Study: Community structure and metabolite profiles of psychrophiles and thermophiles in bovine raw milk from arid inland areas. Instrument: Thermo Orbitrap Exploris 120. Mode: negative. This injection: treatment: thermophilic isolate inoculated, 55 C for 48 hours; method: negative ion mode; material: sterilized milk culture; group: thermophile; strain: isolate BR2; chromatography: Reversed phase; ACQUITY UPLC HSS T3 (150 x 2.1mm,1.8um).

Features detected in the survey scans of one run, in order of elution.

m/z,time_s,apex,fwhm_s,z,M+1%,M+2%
398.0591,339,7.9e4,23,-,-,-
112.9554,339,3.7e4,2,-,-,-
299.2237,339,3.0e4,6,-,-,-
586.0839,339,2.4e4,4,-,-,-
801.5517,339,2.3e4,4,-,-,-
429.1989,339,2.1e4,17,-,-,-
196.8539,339,2.1e4,3,-,-,-
874.6692,339,2.0e4,4,-,-,-
166.9991,339,1.8e4,3,-,-,-
396.0620,339,1.5e5,25,-,-,-
134.0476,339,5.2e4,5,-,-,-
100.9358,339,2.7e4,4,-,-,-
337.1980,339,2.1e4,2,-,-,-
288.0453,339,1.8e4,4,-,-,-
849.1891,339,1.5e4,3,-,-,-
555.2864,340,8.5e4,2,1,29,-
315.2550,340,5.4e4,3,-,-,-
424.0779,340,5.3e4,14,-,-,-
218.9640,340,4.0e4,11,-,-,-
409.2458,340,2.8e4,8,-,-,-
146.9664,340,2.5e4,9,-,-,-
676.5000,340,1.9e4,3,-,-,-
829.5801,340,1.6e4,4,-,-,-
459.2041,340,1.7e5,2,1,25,-
130.0878,340,1.3e5,16,-,-,-
210.0777,340,3.3e4,3,-,-,-
697.3936,340,2.9e4,3,-,-,-
849.6516,340,2.7e4,5,-,-,-
431.2219,340,2.6e4,2,-,-,-
182.9939,340,2.0e4,9,-,-,-
146.9224,340,2.0e4,3,-,-,-
364.9860,340,1.6e4,2,-,-,-
269.2130,340,1.7e5,5,1,18,-
360.2764,340,2.6e4,2,-,-,-
406.9795,340,2.1e4,4,-,-,-
208.9615,340,2.0e4,4,-,-,-
598.0470,341,6.9e4,41,-,-,-
395.2451,341,4.3e4,3,-,-,-
691.1386,341,3.7e4,4,-,-,-
766.5416,341,2.3e4,6,-,-,-
659.0126,341,1.8e4,3,-,-,-
629.3060,341,1.8e4,2,-,-,-
755.3410,341,9.8e4,2,1,47,49
118.9273,341,8.8e4,8,-,-,-
215.8774,341,2.5e4,11,-,-,-
977.2153,341,2.5e4,5,-,-,-
623.2591,341,2.3e4,2,-,-,-
630.1746,341,2.1e4,6,-,-,-
114.9368,341,1.7e4,2,-,-,-
658.0136,341,1.6e4,3,-,-,-
201.9066,341,1.5e4,3,-,-,-
213.0262,341,1.5e4,3,-,-,-
287.0554,341,1.5e4,2,-,-,-
453.1270,341,3.8e4,2,-,-,-
611.0233,341,3.1e4,1,-,-,-
827.5667,341,2.6e4,12,-,-,-
669.0877,341,2.4e4,4,-,-,-
930.6110,341,2.4e4,2,-,-,-
182.0101,341,2.2e4,2,-,-,-
215.0333,341,2.2e4,2,-,-,-
181.0147,341,2.0e4,3,-,-,-
501.0712,342,1.2e5,3,-,-,-
583.0286,342,1.0e5,3,1,26,-
929.1976,342,3.8e4,4,-,-,-
739.4130,342,3.4e4,2,-,-,-
694.9598,342,2.5e4,1,-,-,-
127.8978,342,2.4e4,2,-,-,-
779.5659,342,2.2e4,2,-,-,-
236.1061,342,1.8e4,2,-,-,-
309.2081,342,1.3e5,4,1,30,-
491.0910,342,6.8e4,3,-,-,-
329.1897,342,6.5e4,3,-,-,-
337.1854,342,3.8e4,10,-,-,-
543.2899,342,2.6e4,7,-,-,-
603.0734,342,2.3e4,11,-,-,-
730.5788,342,2.2e4,3,-,-,-
905.5436,342,2.1e4,9,-,-,-
419.0518,342,2.1e4,4,-,-,-
275.2025,342,1.1e5,3,1,23,-
393.1386,342,7.6e4,3,1,34,-
309.1720,342,6.5e4,3,-,-,-
341.1799,342,5.9e4,8,-,-,-
370.2452,342,2.8e4,3,-,-,-
403.3075,342,2.4e4,4,-,-,-
198.0052,342,2.3e4,1,-,-,-
115.0041,342,2.2e4,6,-,-,-
256.0732,342,2.1e4,6,-,-,-
162.0493,342,1.8e4,4,-,-,-
581.0341,342,8.4e4,31,1,38,-
361.2008,342,3.4e4,3,-,-,-
463.3290,342,3.2e4,4,-,-,-
218.8529,342,2.7e4,4,-,-,-
581.4361,342,2.5e4,6,-,-,-
510.1040,342,2.3e4,2,-,-,-
508.3517,342,2.1e4,4,-,-,-
198.9891,342,1.9e4,2,-,-,-
331.1869,342,1.8e4,1,-,-,-
439.1655,343,3.4e4,2,-,-,-
256.0946,343,2.9e4,3,-,-,-
399.2762,343,2.6e4,8,-,-,-
